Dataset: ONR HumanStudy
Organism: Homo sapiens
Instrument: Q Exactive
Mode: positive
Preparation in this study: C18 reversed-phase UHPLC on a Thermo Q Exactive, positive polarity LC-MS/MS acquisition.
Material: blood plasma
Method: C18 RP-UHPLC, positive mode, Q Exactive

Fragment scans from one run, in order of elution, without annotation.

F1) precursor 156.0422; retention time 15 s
156.0420: 100;
74.0966: 18;
130.0629: 13;
110.0712: 6;
96.9685: 1;
112.0522: 1;
75.0998: 1;
131.0665: 1

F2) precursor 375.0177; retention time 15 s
375.0174: 100;
112.8957: 21;
285.0215: 10;
114.8932: 10;
303.0317: 6;
96.9218: 3;
357.0137: 1;
215.9676: 1;
317.0184: 1;
286.0296: 1;
122.9260: 1;
220.0012: 1;
304.0393: 1;
329.0148: 1

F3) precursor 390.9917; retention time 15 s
390.9914: 100;
300.9953: 29;
112.8957: 25;
114.8931: 10;
301.9985: 4;
332.9854: 3;
319.0062: 3;
302.9945: 3;
235.9726: 2;
231.9386: 2;
372.9807: 2;
122.9245: 2;
286.9846: 1;
220.0012: 1

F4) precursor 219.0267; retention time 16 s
82.9450: 100;
90.9766: 53;
85.0284: 44;
219.0269: 17;
162.0500: 14;
177.0611: 12;
159.0523: 11;
159.0671: 7;
86.0324: 6;
150.9789: 5;
144.1035: 5;
104.1080: 4;
60.0816: 4;
72.0816: 4

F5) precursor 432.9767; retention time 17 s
396.9993: 100;
112.8957: 13;
398.0023: 11;
359.0434: 6;
398.9985: 6;
114.8931: 5;
375.0168: 3;
215.9645: 3;
96.9217: 3

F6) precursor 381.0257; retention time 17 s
381.0255: 100;
199.9908: 55;
255.0323: 19;
112.8957: 13;
323.0197: 13;
62.9821: 11;
337.0353: 11;
269.0479: 5;
353.0302: 5;
114.8932: 5;
132.0033: 4;
203.0528: 4;
200.9939: 3;
335.0197: 3

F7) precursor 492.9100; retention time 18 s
112.8957: 100;
114.8932: 38;
418.9817: 34;
396.9991: 29;
434.9556: 15;
375.0141: 14;
359.0432: 9;
403.0088: 8;
96.9219: 7;
419.9878: 7;
420.9882: 5;
156.0440: 4;
381.0312: 4;
485.3121: 3

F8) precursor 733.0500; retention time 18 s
315.0791: 100;
331.0536: 99;
112.8957: 51;
353.0358: 48;
396.9992: 33;
375.0173: 33;
114.8945: 17;
359.0507: 16;
733.0535: 13;
219.0536: 9;
316.0881: 8;
332.0620: 8;
220.0020: 8;
337.0676: 7

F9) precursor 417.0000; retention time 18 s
381.0256: 100;
199.9907: 22;
382.0293: 12;
255.0323: 9;
359.0432: 7;
323.0200: 6;
337.0363: 6;
269.0481: 4;
62.9826: 3;
112.8971: 3

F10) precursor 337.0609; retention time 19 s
337.0611: 100;
204.0243: 26;
279.0555: 16;
132.0033: 15;
203.0767: 13;
175.0453: 7;
138.0527: 6;
247.0661: 6;
217.0559: 6;
233.0507: 5;
178.0086: 5;
221.0871: 5;
146.0189: 5;
160.0345: 3

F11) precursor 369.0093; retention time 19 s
369.0093: 100;
235.9719: 10;
311.0035: 6;
235.0244: 5;
279.0135: 5;
195.9777: 2;
253.0347: 2;
163.9511: 2;
209.9577: 2;
154.0264: 2;
206.9935: 2;
325.0184: 2;
292.9978: 2;
177.9691: 1

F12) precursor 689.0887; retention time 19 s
353.0356: 100;
315.0789: 38;
396.9995: 23;
354.0387: 14;
337.0613: 9;
355.0344: 7;
331.0533: 6;
316.0823: 5;
398.0024: 3;
219.9981: 3;
689.0898: 2

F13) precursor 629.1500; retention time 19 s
337.0611: 100;
315.0788: 14;
338.0643: 13;
204.0243: 7;
279.0555: 4;
203.0768: 3;
247.0664: 2

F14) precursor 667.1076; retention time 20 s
375.0172: 100;
315.0788: 43;
331.0531: 20;
376.0205: 13;
377.0172: 6;
316.0825: 6;
353.0355: 4;
332.0567: 3;
285.0217: 2

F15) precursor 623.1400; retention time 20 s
331.0467: 100;
287.0543: 30;
243.0648: 14;
332.0499: 13;
305.0647: 11;
225.0545: 10;
269.0439: 7;
349.0551: 4;
261.0753: 4;
288.0572: 3;
333.0510: 3;
199.0755: 3

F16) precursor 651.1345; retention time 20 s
315.0789: 100;
359.0434: 45;
316.0824: 13;
360.0465: 7;
269.0477: 6;
182.0422: 3;
287.0583: 3

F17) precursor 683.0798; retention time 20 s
390.9907: 100;
391.9941: 13;
331.0533: 13;
315.0788: 11;
392.9899: 10;
300.9950: 7;
353.0423: 3

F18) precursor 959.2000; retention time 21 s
375.0168: 100;
315.0788: 54;
331.0531: 33;
376.0199: 12;
316.0878: 6;
377.0163: 5;
667.1023: 4;
332.0554: 4;
353.0350: 3;
315.0440: 3;
333.0598: 2

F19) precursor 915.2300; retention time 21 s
331.0494: 100;
287.0543: 17;
332.0538: 13;
305.0645: 7;
243.0648: 6;
623.1343: 5;
333.0519: 4;
225.0548: 4;
269.0439: 3;
315.0792: 3;
349.0544: 2;
288.0621: 2

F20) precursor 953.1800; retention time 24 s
315.0787: 100;
369.0033: 65;
316.0822: 19;
331.0589: 11;
370.0142: 8;
371.0093: 4;
661.0967: 3;
677.9400: 2;
293.1000: 2;
298.7144: 2;
317.0877: 2;
105.1059: 2

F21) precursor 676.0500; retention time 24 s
331.0529: 100;
160.0602: 20;
332.0563: 12;
293.0972: 8;
132.0674: 6;
333.0571: 6;
58.0658: 5;
315.0846: 5;
331.0156: 5;
383.9716: 2;
339.9788: 2;
384.9747: 2

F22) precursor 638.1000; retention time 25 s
160.0602: 100;
293.0968: 63;
132.0656: 30;
161.0636: 9;
294.1008: 8;
114.0564: 3;
293.0659: 3;
247.0956: 3;
133.0696: 2

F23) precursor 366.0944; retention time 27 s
366.0941: 100;
264.9874: 54;
324.0002: 43;
239.0082: 23;
230.0806: 20;
247.1071: 13;
188.0702: 12;
229.1002: 11;
144.0825: 10;
222.9536: 10;
184.0755: 10;
166.0887: 8;
197.0007: 8;
251.9836: 8

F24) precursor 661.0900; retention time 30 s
315.0787: 100;
369.0034: 63;
316.0818: 17;
370.0106: 8;
371.0113: 3;
536.1135: 2;
228.1434: 2;
75.8840: 2;
72.0815: 2

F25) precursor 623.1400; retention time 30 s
331.0442: 100;
287.0541: 42;
243.0642: 19;
305.0643: 14;
225.0579: 12;
269.0430: 10;
332.0541: 10;
349.0609: 7;
261.0798: 6;
288.0624: 5;
199.0774: 3

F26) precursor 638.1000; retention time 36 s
160.0604: 100;
293.0971: 55;
132.0656: 32;
294.1012: 10;
161.0659: 7;
247.0952: 2;
293.0670: 2

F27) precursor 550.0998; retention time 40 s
188.0705: 100;
205.0971: 36;
146.0600: 17;
189.0739: 16;
302.0184: 11;
346.0082: 8;
112.0995: 7;
347.0172: 5;
206.1035: 4;
144.0818: 2

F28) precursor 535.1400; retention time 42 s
331.0441: 100;
287.0543: 59;
243.0645: 23;
225.0546: 21;
305.0637: 20;
332.0535: 13;
188.0724: 5;
199.0772: 5;
269.0468: 5;
288.0615: 4;
261.0783: 4;
349.0598: 3;
56.9655: 3;
167.0577: 3

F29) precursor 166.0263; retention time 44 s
84.9597: 100;
120.0808: 53;
102.9702: 25;
139.0390: 13;
120.9809: 12;
143.9968: 6;
56.9652: 6;
121.0842: 5;
130.0338: 3;
148.0445: 3;
152.0286: 3;
125.9863: 2;
141.1024: 2;
166.0261: 2

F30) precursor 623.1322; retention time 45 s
331.0502: 100;
287.0596: 40;
305.0696: 21;
243.0673: 16;
332.0510: 8;
225.0577: 8;
188.0722: 7;
261.0787: 5;
466.1481: 5;
201.0580: 5;
255.9670: 4;
286.6821: 4;
328.7435: 4

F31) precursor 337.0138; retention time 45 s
215.0870: 100;
267.0447: 97;
197.0764: 48;
311.0341: 44;
204.0242: 40;
293.0289: 24;
175.0478: 21;
279.0575: 18;
141.9987: 17;
203.0782: 17;
268.0486: 16;
132.0043: 11;
116.9672: 11;
216.0920: 10

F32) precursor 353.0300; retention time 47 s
353.0314: 100;
267.0489: 24;
311.0386: 19;
197.0785: 19;
215.0900: 17;
251.0109: 10;
309.0396: 8;
337.0201: 7;
130.0663: 7;
96.9581: 7;
123.9829: 6;
308.9036: 5;
134.9994: 5;
167.9954: 4

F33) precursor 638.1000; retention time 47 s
160.0602: 100;
293.0971: 61;
132.0654: 44;
294.1030: 9;
619.8754: 4;
161.0659: 4;
593.6798: 4;
82.9743: 3

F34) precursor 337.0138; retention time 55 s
267.0450: 100;
215.0868: 92;
197.0763: 56;
311.0350: 44;
141.9982: 39;
268.0507: 24;
285.0594: 24;
120.0823: 24;
203.0790: 23;
249.0355: 16;
216.0900: 13;
204.0269: 13;
195.0262: 12;
279.0591: 11

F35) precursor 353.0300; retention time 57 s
353.0276: 100;
311.0385: 33;
267.0496: 30;
251.0118: 26;
197.0785: 23;
134.9984: 14;
123.9831: 13;
215.0897: 13;
293.0270: 9;
337.0215: 7;
265.0179: 7;
235.8657: 6;
327.0480: 6;
152.1748: 6

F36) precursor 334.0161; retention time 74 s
287.9843: 100;
224.0233: 89;
306.0001: 31;
206.0145: 16;
196.0302: 13;
180.0357: 9;
266.0522: 9;
214.0939: 8;
162.9287: 8;
196.0833: 8;
73.9412: 7;
80.0698: 6;
59.9003: 6

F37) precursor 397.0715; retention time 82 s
210.0436: 100;
254.0332: 83;
236.0225: 51;
192.0359: 31;
228.0579: 11;
327.1047: 10;
236.0055: 9;
211.0500: 9;
252.9223: 8;
165.9362: 7;
114.8784: 7;
150.0992: 7;
96.9211: 6

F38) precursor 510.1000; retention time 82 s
331.0436: 100;
287.0587: 35;
243.0675: 25;
225.0569: 13;
305.0692: 10;
269.0442: 10;
403.1868: 9;
242.9026: 8;
300.3376: 8;
401.3791: 8;
57.0369: 7;
71.0519: 7;
79.0585: 6

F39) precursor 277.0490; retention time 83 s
213.9227: 100;
254.0328: 77;
210.0438: 59;
236.0227: 45;
231.9336: 22;
254.9139: 21;
204.0435: 20;
192.0358: 14;
201.9258: 12;
228.0572: 12;
236.9434: 12;
272.9247: 12;
183.9144: 11;
55.9352: 11

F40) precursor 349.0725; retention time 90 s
259.0748: 100;
277.0851: 52;
206.0524: 27;
260.0825: 22;
134.0141: 22;
116.0030: 21;
260.0609: 19;
224.0612: 11;
203.0835: 10;
97.9921: 10;
218.0501: 8;
188.0417: 7;
340.3876: 5;
144.9366: 5

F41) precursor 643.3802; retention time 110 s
102.0913: 100;
260.1122: 31;
643.3823: 18;
123.1181: 16;
84.0815: 14;
202.1090: 4;
342.1942: 4;
203.0565: 4;
128.1079: 3;
125.1482: 3;
190.9005: 2

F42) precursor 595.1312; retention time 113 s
317.0462: 100;
485.3037: 16;
318.0483: 14;
319.0442: 9;
486.3167: 5;
317.0111: 5

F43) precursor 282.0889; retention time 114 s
206.0388: 100;
124.0869: 64;
158.0065: 45;
282.0891: 39;
108.0443: 29;
207.0424: 18;
125.0907: 15;
92.0493: 14;
205.0466: 12;
109.0476: 8;
159.0102: 7;
213.1132: 7;
204.0434: 7;
157.0147: 6

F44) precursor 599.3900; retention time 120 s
102.0913: 100;
599.3892: 25;
216.1229: 19;
123.1183: 16;
84.0816: 12;
202.1073: 9;
298.2000: 8;
385.2683: 8;
128.1086: 5;
103.0958: 5;
159.0671: 5;
81.0706: 4;
184.1723: 3;
217.1292: 3

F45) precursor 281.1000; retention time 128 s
60.0812: 100;
222.0316: 82;
180.0211: 70;
224.0284: 17;
182.0180: 13;
223.0350: 12;
181.0245: 8;
61.0845: 3;
178.0415: 2

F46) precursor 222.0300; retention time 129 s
180.0212: 100;
199.9967: 95;
176.9808: 86;
155.9753: 30;
200.9729: 27;
194.9943: 18;
182.0201: 16;
113.9647: 14;
159.9707: 14;
177.9579: 12;
141.9605: 8;
156.9841: 7;
102.0918: 5;
137.9656: 5

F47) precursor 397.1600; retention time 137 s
397.1599: 100;
361.1834: 4

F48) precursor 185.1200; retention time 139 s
84.9597: 100;
175.0314: 31;
163.9399: 24;
102.9703: 24;
55.9348: 20;
162.0071: 19;
143.9969: 18;
181.9510: 16;
123.9454: 15;
128.9509: 15;
120.9808: 14;
163.0025: 14;
105.9348: 13;
117.9799: 12

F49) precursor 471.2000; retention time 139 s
471.1968: 100;
435.2192: 6;
156.0767: 3;
311.0854: 2;
108.0443: 2;
353.0984: 1;
436.2320: 1;
70.0659: 1;
170.0612: 1;
113.0218: 1

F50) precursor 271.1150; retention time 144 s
271.1146: 100;
123.0815: 1;
95.0862: 1;
104.1080: 1;
81.0703: 1;
241.8429: 1;
248.9043: 1;
97.1020: 1;
109.1019: 1;
89.9371: 1;
107.0865: 1;
58.0658: 1;
121.1023: 1;
81.0566: 1

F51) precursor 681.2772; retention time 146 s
429.1656: 100;
152.0710: 82;
285.1277: 81;
267.1135: 39;
284.1318: 28;
430.1767: 27;
224.1105: 25;
411.1587: 17;
266.1204: 12;
286.1298: 12;
301.1539: 8;
299.1413: 8;
289.2846: 7;
523.8928: 7

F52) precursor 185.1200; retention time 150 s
84.9597: 100;
175.0314: 26;
163.9401: 25;
102.9701: 23;
55.9348: 21;
181.9509: 19;
143.9968: 19;
162.0072: 18;
123.9454: 16;
128.9507: 14;
120.9809: 13;
163.0023: 13;
105.9349: 12;
117.9797: 12

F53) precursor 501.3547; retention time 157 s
102.0913: 100;
501.3537: 36;
123.1184: 6;
264.2710: 4;
118.0878: 4;
103.0956: 4;
84.0816: 4;
70.0660: 4;
433.6950: 4;
397.2704: 3;
70.0518: 3;
64.0033: 2;
53.9068: 2

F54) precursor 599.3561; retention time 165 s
102.0914: 100;
255.1119: 64;
301.1220: 58;
285.1237: 33;
298.1642: 32;
301.1580: 22;
299.1418: 17;
123.1175: 12;
224.1091: 9;
300.1518: 8;
283.1099: 7;
225.1043: 6;
227.1191: 6;
81.0706: 4

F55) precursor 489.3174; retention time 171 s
102.0912: 100;
489.3158: 30;
123.1179: 19;
297.2244: 9;
315.2361: 6;
103.0954: 5;
168.8532: 4;
86.0968: 4;
377.9075: 4;
176.0571: 4;
80.0339: 3

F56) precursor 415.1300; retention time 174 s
415.1262: 100;
347.8617: 12;
375.8588: 8;
157.8858: 7;
393.8688: 7;
365.8690: 6;
167.9664: 6;
309.9548: 6;
227.0864: 5;
53.0228: 4

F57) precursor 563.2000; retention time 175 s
563.1990: 100;
89.0601: 7;
389.2376: 6;
527.2313: 6;
133.0875: 4;
192.1095: 4;
389.1214: 3;
292.3594: 3;
183.0663: 3

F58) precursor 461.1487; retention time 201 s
415.1426: 100;
341.1052: 33;
416.1462: 28;
131.0032: 10;
342.1094: 7;
112.9923: 6;
225.0465: 6;
149.0137: 4;
415.0897: 4;
285.0832: 4;
323.1000: 2;
397.1390: 2

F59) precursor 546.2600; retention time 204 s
197.0808: 100;
198.0855: 16;
237.1138: 6;
371.1862: 5;
86.9547: 5;
91.8811: 5;
133.0866: 5;
89.0602: 5

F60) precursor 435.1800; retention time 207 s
435.1748: 100;
123.1176: 5;
308.7249: 4;
202.1087: 4;
155.0719: 4;
134.0414: 3;
52.0280: 3
